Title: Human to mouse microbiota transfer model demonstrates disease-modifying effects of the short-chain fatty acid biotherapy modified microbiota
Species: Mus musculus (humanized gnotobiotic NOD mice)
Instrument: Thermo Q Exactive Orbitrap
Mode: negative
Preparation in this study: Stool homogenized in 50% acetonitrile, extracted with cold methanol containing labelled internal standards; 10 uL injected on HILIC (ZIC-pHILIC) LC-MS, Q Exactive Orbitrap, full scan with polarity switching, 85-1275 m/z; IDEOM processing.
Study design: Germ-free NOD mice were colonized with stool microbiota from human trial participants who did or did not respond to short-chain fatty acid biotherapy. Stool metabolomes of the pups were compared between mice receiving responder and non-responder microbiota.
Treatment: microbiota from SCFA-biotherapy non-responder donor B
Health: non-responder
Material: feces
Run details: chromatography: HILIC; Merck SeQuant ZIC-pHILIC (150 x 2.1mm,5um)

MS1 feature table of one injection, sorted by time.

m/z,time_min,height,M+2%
264.018,8.93,4.7e5,-
165.031,8.93,3.9e5,-
225.030,8.93,3.5e5,-
254.115,8.93,2.9e5,-
130.051,8.95,7.5e5,-
144.030,8.95,4.5e5,-
398.139,8.95,4.1e5,-
328.103,8.95,3.0e5,-
145.066,8.96,1.1e6,-
344.182,8.96,5.0e5,-
298.106,8.96,3.9e5,-
235.119,8.96,3.7e5,-
242.013,8.96,3.2e5,-
123.045,8.96,2.9e5,-
1137.549,8.96,2.6e5,-
153.067,8.96,2.6e5,-
229.036,8.98,2.6e6,-
227.003,8.98,2.4e6,-
147.066,8.98,2.0e6,-
183.066,8.98,1.4e6,-
141.056,8.98,9.1e5,-
193.017,8.98,4.0e5,-
258.156,8.98,3.6e5,-
421.160,8.98,3.4e5,-
381.131,8.98,3.0e5,-
171.030,8.99,1.5e6,-
224.984,8.99,4.5e5,-
198.023,8.99,3.8e5,-
201.068,8.99,3.0e5,-
267.098,8.99,2.9e5,-
465.151,8.99,2.7e5,-
354.119,8.99,2.5e5,-
207.103,9.01,5.9e5,-
150.042,9.01,4.0e5,-
677.342,9.01,3.7e5,-
386.204,9.01,3.5e5,-
109.029,9.02,9.7e5,-
229.098,9.02,5.5e5,-
209.056,9.02,2.7e5,-
409.059,9.04,7.4e5,-
222.077,9.04,3.7e5,-
223.134,9.04,3.5e5,-
217.035,9.04,3.5e5,-
850.418,9.04,3.0e5,-
580.137,9.04,2.8e5,-
250.039,9.04,2.7e5,-
177.040,9.05,1.5e6,-
382.161,9.05,6.6e5,-
150.056,9.05,6.5e5,-
322.093,9.05,4.0e5,-
285.041,9.05,3.7e5,-
517.316,9.05,3.4e5,-
203.038,9.05,3.1e5,-
267.109,9.07,1.3e6,-
142.051,9.07,1.2e6,-
169.051,9.07,1.0e6,-
330.616,9.07,9.0e5,-
232.119,9.07,6.6e5,-
129.019,9.07,6.5e5,-
156.049,9.07,3.7e5,-
329.134,9.07,3.0e5,-
230.029,9.08,6.1e5,-
376.151,9.08,4.5e5,-
314.088,9.08,2.7e5,-
359.124,9.08,2.6e5,-
184.044,9.10,1.1e6,-
209.082,9.10,5.1e5,-
557.166,9.10,4.3e5,-
177.077,9.10,4.0e5,-
331.163,9.10,3.8e5,-
388.172,9.10,2.8e5,-
330.114,9.11,2.4e6,-
262.083,9.11,1.6e6,-
660.321,9.11,7.0e5,-
122.066,9.11,7.0e5,-
329.657,9.11,6.3e5,-
357.098,9.11,3.2e5,-
302.088,9.13,6.0e5,-
603.253,9.13,3.6e5,-
333.028,9.13,3.4e5,-
256.130,9.13,3.0e5,-
398.167,9.13,2.9e5,-
266.103,9.14,1.4e6,-
294.146,9.14,6.2e5,-
314.123,9.14,4.1e5,-
236.989,9.14,3.8e5,-
288.081,9.14,3.0e5,-
303.144,9.14,2.5e5,-
249.088,9.14,2.5e5,-
377.156,9.16,1.0e6,-
156.030,9.16,7.0e5,-
148.077,9.16,6.5e5,-
178.018,9.16,4.6e5,-
269.150,9.16,4.4e5,-
352.188,9.16,3.5e5,-
115.059,9.16,2.7e5,-
232.028,9.17,5.6e5,-
219.740,9.17,4.8e5,-
365.123,9.17,4.1e5,-
120.045,9.17,3.3e5,-
284.065,9.17,3.1e5,-
178.087,9.17,2.9e5,-
187.072,9.19,6.9e5,-
207.088,9.19,6.5e5,-
297.036,9.19,5.5e5,-
193.050,9.19,5.1e5,-
304.151,9.19,4.7e5,-
221.013,9.19,4.1e5,-
362.064,9.19,3.0e5,-
234.063,9.20,9.8e5,-
269.462,9.20,3.8e5,-
325.092,9.20,2.9e5,-
450.200,9.20,2.8e5,-
174.056,9.22,8.5e5,-
144.066,9.22,8.1e5,-
291.054,9.22,5.4e5,-
191.002,9.23,1.2e6,-
191.056,9.23,1.2e6,-
404.195,9.23,1.0e6,-
211.028,9.23,6.0e5,-
374.158,9.23,3.3e5,-
619.127,9.23,3.2e5,-
232.064,9.23,2.8e5,-
224.984,9.23,2.7e5,-
307.049,9.25,1.1e6,-
833.877,9.25,1.1e6,-
343.102,9.25,4.4e5,-
270.071,9.25,4.0e5,-
123.056,9.25,3.4e5,-
280.094,9.25,3.3e5,-
231.042,9.25,2.8e5,-
463.088,9.25,2.7e5,-
236.104,9.26,6.1e5,-
213.040,9.26,4.2e5,-
809.394,9.26,3.4e5,-
359.098,9.26,3.1e5,-
210.041,9.28,7.5e5,-
413.157,9.28,5.6e5,-
320.129,9.28,3.3e5,-
408.093,9.28,3.0e5,-
599.151,9.29,8.2e5,-
369.049,9.29,5.8e5,-
251.023,9.29,3.7e5,-
375.130,9.29,3.4e5,-
235.072,9.29,3.3e5,-
405.198,9.29,2.7e5,-
165.067,9.31,2.0e6,-
182.046,9.31,1.4e6,-
371.218,9.31,1.0e6,-
130.087,9.31,1.0e6,-
335.061,9.31,5.9e5,-
222.974,9.31,5.2e5,-
327.168,9.31,4.6e5,-
239.103,9.31,4.3e5,-
338.090,9.31,2.8e5,-
265.093,9.31,2.7e5,-
191.083,9.31,2.6e5,-
267.084,9.31,2.5e5,-
134.047,9.32,1.5e6,-
238.083,9.32,1.2e6,-
223.063,9.32,8.0e5,-
347.125,9.32,4.6e5,-
112.040,9.32,4.1e5,-
604.295,9.32,4.1e5,-
179.046,9.32,2.8e5,-
216.078,9.32,2.8e5,-
216.051,9.35,1.3e6,-
321.082,9.35,3.8e5,-
282.062,9.37,3.8e5,-
249.098,9.37,3.0e5,-
269.046,9.37,2.7e5,-
138.056,9.38,6.6e5,-
195.077,9.38,5.8e5,-
185.106,9.38,4.9e5,-
166.018,9.38,4.5e5,-
705.341,9.38,3.2e5,-
293.088,9.38,3.0e5,-
466.202,9.38,2.5e5,-
276.073,9.40,1.1e6,-
121.058,9.40,1.0e6,-
116.072,9.40,6.0e5,-
214.036,9.40,4.0e5,-
154.014,9.40,3.7e5,-
430.066,9.40,3.7e5,-
227.023,9.40,3.0e5,-
240.064,9.40,2.6e5,-
212.056,9.41,1.9e6,-
332.077,9.41,1.0e6,-
370.114,9.41,5.1e5,-
799.172,9.41,5.0e5,-
331.119,9.41,4.9e5,-
253.131,9.41,4.0e5,-
804.847,9.41,3.3e5,-
399.082,9.43,1.3e6,-
121.029,9.43,9.5e5,-
449.130,9.43,4.5e5,-
173.065,9.43,4.5e5,-
212.093,9.43,3.6e5,-
229.083,9.43,3.4e5,-
316.034,9.43,3.2e5,-
